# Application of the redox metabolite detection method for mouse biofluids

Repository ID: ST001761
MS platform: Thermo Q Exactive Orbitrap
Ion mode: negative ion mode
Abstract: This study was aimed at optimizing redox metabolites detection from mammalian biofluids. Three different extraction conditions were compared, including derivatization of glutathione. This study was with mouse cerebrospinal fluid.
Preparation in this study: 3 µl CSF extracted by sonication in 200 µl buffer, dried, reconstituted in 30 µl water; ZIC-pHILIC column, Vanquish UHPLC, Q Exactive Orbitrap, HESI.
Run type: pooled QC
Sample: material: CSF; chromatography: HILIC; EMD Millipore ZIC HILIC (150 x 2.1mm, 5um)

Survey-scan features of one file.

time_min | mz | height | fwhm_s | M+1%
0.08 | 255.246 | 7.9e4 | 6 | -
0.08 | 227.197 | 3.4e4 | 4 | -
0.10 | 255.227 | 1.0e5 | 6 | 16
0.10 | 281.242 | 5.8e4 | 6 | -
0.10 | 255.251 | 4.8e4 | 4 | -
0.11 | 220.180 | 2.5e5 | 4 | -
0.11 | 86.001 | 1.0e5 | 6 | -
0.11 | 140.979 | 7.8e4 | 22 | -
0.11 | 281.238 | 3.9e4 | 6 | -
0.13 | 89.025 | 2.2e5 | 15 | -
0.13 | 293.180 | 1.9e5 | 6 | -
0.13 | 129.093 | 1.7e5 | 22 | -
0.13 | 88.989 | 1.7e5 | 22 | -
0.13 | 128.036 | 1.4e5 | 7 | -
0.13 | 115.041 | 1.4e5 | 13 | -
0.13 | 146.967 | 1.3e5 | 21 | -
0.13 | 110.026 | 7.9e4 | 21 | -
0.13 | 122.035 | 2.5e4 | 19 | -
0.13 | 139.016 | 2.5e4 | 10 | -
0.16 | 128.998 | 1.5e5 | 21 | -
0.16 | 99.926 | 2.4e4 | 10 | -
0.18 | 76.970 | 2.2e5 | 15 | -
0.18 | 100.986 | 2.1e5 | 13 | -
0.18 | 96.978 | 9.2e4 | 24 | -
0.18 | 298.049 | 2.7e4 | 9 | -
0.21 | 93.035 | 1.2e5 | 13 | -
0.21 | 80.966 | 1.1e5 | 22 | -
0.21 | 73.030 | 8.5e4 | 22 | -
0.21 | 228.206 | 8.2e4 | 21 | -
0.21 | 205.161 | 8.0e4 | 17 | -
0.21 | 94.993 | 3.9e4 | 13 | -
0.21 | 220.148 | 3.6e4 | 8 | -
0.21 | 125.098 | 2.2e4 | 9 | -
0.23 | 87.046 | 1.5e5 | 21 | -
0.23 | 117.020 | 1.4e5 | 21 | -
0.23 | 118.927 | 2.3e4 | 6 | -
0.26 | 114.937 | 7.5e4 | 16 | -
0.26 | 194.989 | 2.2e4 | 7 | -
0.31 | 265.164 | 4.3e4 | 3 | -
0.31 | 255.217 | 4.1e4 | 3 | -
